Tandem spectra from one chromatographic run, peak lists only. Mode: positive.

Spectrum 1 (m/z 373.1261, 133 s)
- abundant [above 25% of base peak]: 72.0811 / 84.0809 / 86.0965 / 87.0441 / 89.0599 / 90.9767 / 99.0442 / 133.0864 / 210.8397 / 222.1855 / 240.1960 / 258.2065 / 302.8055 / 355.2245

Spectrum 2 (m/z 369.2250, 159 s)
- abundant [above 25% of base peak]: 369.2243
- less abundant [5-25%]: 89.0598 / 177.0546 / 351.2123
- low abundance [below 5%]: 70.0654 / 75.0686 / 81.0338 / 84.0810 / 86.0967 / 109.0650 / 121.0650 / 125.0962 / 133.1018 / 183.1012

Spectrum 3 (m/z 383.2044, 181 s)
- abundant [above 25% of base peak]: 383.2038
- less abundant [5-25%]: 72.0811 / 95.0494 / 99.0442 / 101.0602 / 107.0859 / 109.0652 / 123.0418 / 126.0920 / 127.0760 / 165.0912 / 179.1076 / 180.1026 / 258.0981

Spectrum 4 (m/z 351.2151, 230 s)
- abundant [above 25% of base peak]: 351.2143
- less abundant [5-25%]: 90.9768 / 91.8907 / 95.0855 / 97.0650 / 99.0442 / 107.0857 / 109.1013 / 119.0857 / 125.0966 / 147.1171 / 183.1021 / 209.1175 / 333.2056

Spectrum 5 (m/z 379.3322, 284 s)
- abundant [above 25% of base peak]: 379.3322
- less abundant [5-25%]: 90.9767
- low abundance [below 5%]: 52.0436 / 63.9214 / 99.8547 / 143.0859 / 152.9785 / 210.7665 / 294.0881 / 306.0259 / 357.2669 / 357.4170 / 361.3216

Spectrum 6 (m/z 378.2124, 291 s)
- abundant [above 25% of base peak]: 65.0535 / 74.0143 / 90.9767 / 91.8904 / 95.0857 / 97.0648 / 124.8995 / 127.9490 / 134.8434 / 273.7938 / 277.3372 / 343.1912

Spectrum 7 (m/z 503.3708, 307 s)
- abundant [above 25% of base peak]: 503.3706
- less abundant [5-25%]: 81.0701 / 90.9767 / 91.8898 / 91.8923 / 95.0004 / 123.9164 / 145.1339 / 159.0441 / 199.9392 / 220.9345 / 293.8968 / 474.7531 / 488.4193

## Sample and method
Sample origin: Homo sapiens
MS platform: Q Exactive
Study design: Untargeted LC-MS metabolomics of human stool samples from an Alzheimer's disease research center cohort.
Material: stool
Study: U19 Stanford ADRC Samples
